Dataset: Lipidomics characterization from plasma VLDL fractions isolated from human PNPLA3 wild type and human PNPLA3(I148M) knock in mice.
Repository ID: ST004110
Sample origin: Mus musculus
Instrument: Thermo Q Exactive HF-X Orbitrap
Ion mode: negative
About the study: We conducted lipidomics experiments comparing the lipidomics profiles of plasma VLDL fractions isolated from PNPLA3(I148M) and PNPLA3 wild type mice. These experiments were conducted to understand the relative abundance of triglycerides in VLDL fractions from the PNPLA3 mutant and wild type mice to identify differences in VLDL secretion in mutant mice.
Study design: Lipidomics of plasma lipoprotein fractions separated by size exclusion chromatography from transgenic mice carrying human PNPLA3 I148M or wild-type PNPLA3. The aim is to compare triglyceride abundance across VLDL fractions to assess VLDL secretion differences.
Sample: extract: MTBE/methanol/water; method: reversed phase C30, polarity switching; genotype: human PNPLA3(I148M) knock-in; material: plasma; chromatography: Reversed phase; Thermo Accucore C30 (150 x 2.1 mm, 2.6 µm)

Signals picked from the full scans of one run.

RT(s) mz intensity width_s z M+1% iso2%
157 247.794 5.6e4 22 - - -
158 225.897 1.7e5 5 - - -
158 209.927 1.2e5 15 - - -
158 225.012 9.1e4 5 - - -
158 250.981 7.8e4 5 - - -
158 394.891 6.2e4 12 - - -
159 250.160 5.3e4 27 - - -
160 312.921 5.5e4 23 - - -
160 267.919 5.2e4 12 - - -
161 248.944 1.6e5 12 - - -
162 260.916 5.6e4 10 - - -
163 371.877 1.2e5 90 - - -
164 229.037 6.2e4 10 - - -
164 219.099 6.1e4 23 - - -
165 359.903 6.4e4 30 - - -
165 248.829 5.8e4 42 - - -
166 212.979 5.2e4 24 - - -
167 249.118 6.1e4 68 - - -
167 446.769 4.4e4 9 - - -
168 248.949 1.7e5 8 - - -
168 249.002 1.5e5 13 - - -
169 392.820 9.9e4 50 - - -
169 204.957 6.6e4 82 - - -
170 561.879 6.2e4 13 - - -
171 248.730 8.8e4 22 - - -
172 331.973 8.7e4 38 - - -
172 249.214 6.7e4 19 - - -
172 393.944 4.4e4 13 - - -
173 656.823 7.8e4 35 - - -
173 229.037 5.6e4 7 - - -
173 522.910 4.9e4 28 - - -
175 378.933 2.0e5 49 - - -
175 356.888 5.2e4 5 - - -
175 486.952 4.9e4 9 - - -
177 244.055 6.3e4 63 - - -
177 239.903 5.6e4 22 - - -
178 225.908 1.9e5 107 - - -
178 362.876 1.8e5 6 - - -
178 424.889 1.7e5 230 - - -
178 214.879 1.3e5 4 - - -
178 225.008 1.1e5 22 - - -
178 227.906 9.9e4 62 - - -
178 426.886 9.0e4 29 - - -
178 224.895 7.4e4 30 - - -
178 481.924 6.5e4 42 - - -
178 242.177 5.4e4 25 - - -
178 267.919 5.3e4 23 - - -
179 508.893 7.4e4 39 - - -
180 326.904 5.1e4 6 - - -
181 339.201 2.0e5 17 - - -
182 248.941 1.6e5 12 - - -
182 534.867 5.0e4 13 - - -
182 663.436 4.8e4 12 - - -
183 602.853 4.9e4 8 - - -
185 235.919 5.0e4 28 - - -
185 250.161 4.4e4 15 - - -
186 574.395 7.5e4 8 - - -
186 480.961 6.6e4 20 - - -
187 438.808 6.3e4 67 - - -
187 486.953 6.2e4 4 - - -
188 616.870 6.4e4 6 - - -
189 249.002 1.6e5 5 - - -
189 227.028 6.5e4 106 - - -
189 312.921 4.6e4 11 - - -
191 304.915 4.5e4 7 - - -
192 248.945 2.1e5 7 - - -
192 249.006 1.7e5 8 - - -
192 456.797 5.6e4 10 - - -
192 540.924 5.4e4 23 - - -
192 212.979 5.0e4 12 - - -
193 371.119 5.2e4 22 - - -
194 272.051 5.1e4 5 - - -
194 396.892 4.5e4 6 - - -
195 249.041 2.1e5 6 - - -
195 208.073 9.2e4 14 - - -
195 229.037 6.3e4 17 - - -
196 248.730 9.0e4 19 - - -
196 226.966 8.0e4 72 - - -
196 514.894 5.1e4 8 - - -
197 239.067 5.3e4 8 - - -
198 586.838 6.5e4 19 - - -
198 249.120 5.8e4 24 - - -
198 554.940 4.4e4 5 - - -
199 204.957 5.9e4 64 - - -
200 214.879 6.1e4 21 - - -
201 248.940 1.9e5 5 - - -
201 249.002 1.6e5 4 - - -
201 513.370 9.3e4 9 - - -
201 634.882 4.5e4 6 - - -
202 572.385 2.0e5 8 - - -
202 249.964 7.7e4 11 - - -
202 359.903 6.0e4 8 - - -
202 249.117 5.5e4 6 - - -
204 554.939 5.1e4 7 - - -
204 588.837 4.7e4 8 - - -
204 272.899 6.0e4 22 - - -
204 794.951 4.9e4 19 - - -
205 616.870 6.4e4 16 - - -
207 248.830 6.3e4 23 - - -
208 219.098 6.3e4 26 - - -
208 312.921 5.5e4 6 - - -
209 339.905 1.8e5 226 - - -
209 248.950 1.4e5 34 - - -
209 225.006 1.1e5 25 - - -
209 236.930 9.4e4 12 - - -
209 229.008 7.4e4 39 - - -
209 586.838 7.3e4 19 - - -
209 362.876 5.3e4 7 - - -
209 235.919 4.9e4 12 - - -
209 288.937 4.6e4 6 - - -
210 249.007 1.7e5 15 - - -
210 481.924 7.2e4 13 - - -
210 548.948 5.7e4 12 - - -
210 484.332 5.4e4 5 - - -
210 239.903 4.9e4 39 - - -
211 250.981 5.5e4 14 - - -
211 224.895 5.2e4 33 - - -
211 209.926 5.0e4 4 - - -
212 394.891 5.5e4 11 - - -
212 658.820 5.0e4 15 - - -
213 262.990 4.7e4 22 - - -
213 371.119 4.6e4 7 - - -
214 242.177 5.7e4 21 - - -
215 301.524 5.1e4 6 - - -
216 230.042 4.5e4 5 - - -
217 350.271 2.0e5 8 - - -
218 359.903 5.4e4 28 - - -
219 471.943 4.6e4 4 - - -
220 236.930 8.1e4 29 - - -
220 351.274 6.8e4 5 - - -
220 229.037 6.0e4 18 - - -
221 652.829 7.2e4 44 - - -
221 212.979 7.1e4 39 - - -
221 504.876 4.5e4 20 - - -
223 248.944 2.0e5 23 - - -
223 248.730 1.1e5 10 - - -
223 304.914 6.6e4 41 - - -
223 362.942 5.5e4 12 - - -
223 588.836 6.3e4 43 - - -
223 362.876 5.9e4 13 - - -
224 508.893 4.8e4 8 - - -
224 249.220 4.7e4 14 - - -
225 247.105 8.1e4 26 - - -
225 634.880 5.9e4 7 - - -
225 572.822 4.5e4 16 - - -
228 249.006 1.8e5 7 - - -
228 250.981 6.0e4 37 - - -
230 680.416 1.8e5 17 1 39 -
230 248.945 1.7e5 6 - - -
230 225.010 1.0e5 62 - - -
230 248.827 6.4e4 26 - - -
231 227.028 5.5e4 20 - - -
231 235.933 5.3e4 7 - - -
231 335.892 4.8e4 10 - - -
231 248.832 4.4e4 6 - - -
231 239.067 5.1e4 10 - - -
231 326.904 4.6e4 4 - - -
232 346.997 7.7e4 30 - - -
233 316.961 5.1e4 17 - - -
234 249.002 1.1e5 4 - - -
234 508.894 5.6e4 12 - - -
234 353.955 5.2e4 8 - - -
234 481.924 5.1e4 25 - - -
234 472.911 4.8e4 14 - - -
235 356.888 6.1e4 19 - - -
235 272.051 4.9e4 10 - - -
236 534.931 7.9e4 17 - - -
237 490.859 6.6e4 24 - - -
237 522.910 5.5e4 25 - - -
238 248.945 1.9e5 4 - - -
239 634.881 4.9e4 11 - - -
239 249.214 8.1e4 8 - - -
239 250.161 5.5e4 26 - - -
240 480.961 6.1e4 117 - - -
240 638.813 5.2e4 6 - - -
240 494.853 5.1e4 17 - - -
240 301.525 5.0e4 33 - - -
240 506.873 4.7e4 15 - - -
241 248.941 1.7e5 4 - - -
241 247.794 5.3e4 17 - - -
242 225.897 7.7e4 5 - - -
242 244.055 5.2e4 21 - - -
242 582.882 4.7e4 8 - - -
243 249.003 1.8e5 4 - - -
243 248.830 5.7e4 16 - - -
243 452.923 5.4e4 16 - - -
244 396.892 5.1e4 9 - - -
246 229.037 6.7e4 12 - - -
247 248.944 1.8e5 8 - - -
247 504.877 5.1e4 13 - - -
248 249.007 1.6e5 7 - - -
248 548.883 6.7e4 7 - - -
248 248.827 5.7e4 7 - - -
248 634.881 5.4e4 7 - - -
248 236.930 8.2e4 6 - - -
248 590.898 6.5e4 28 - - -
248 235.919 5.2e4 12 - - -
249 481.924 5.3e4 7 - - -
250 438.808 5.4e4 9 - - -
250 273.034 5.0e4 6 - - -
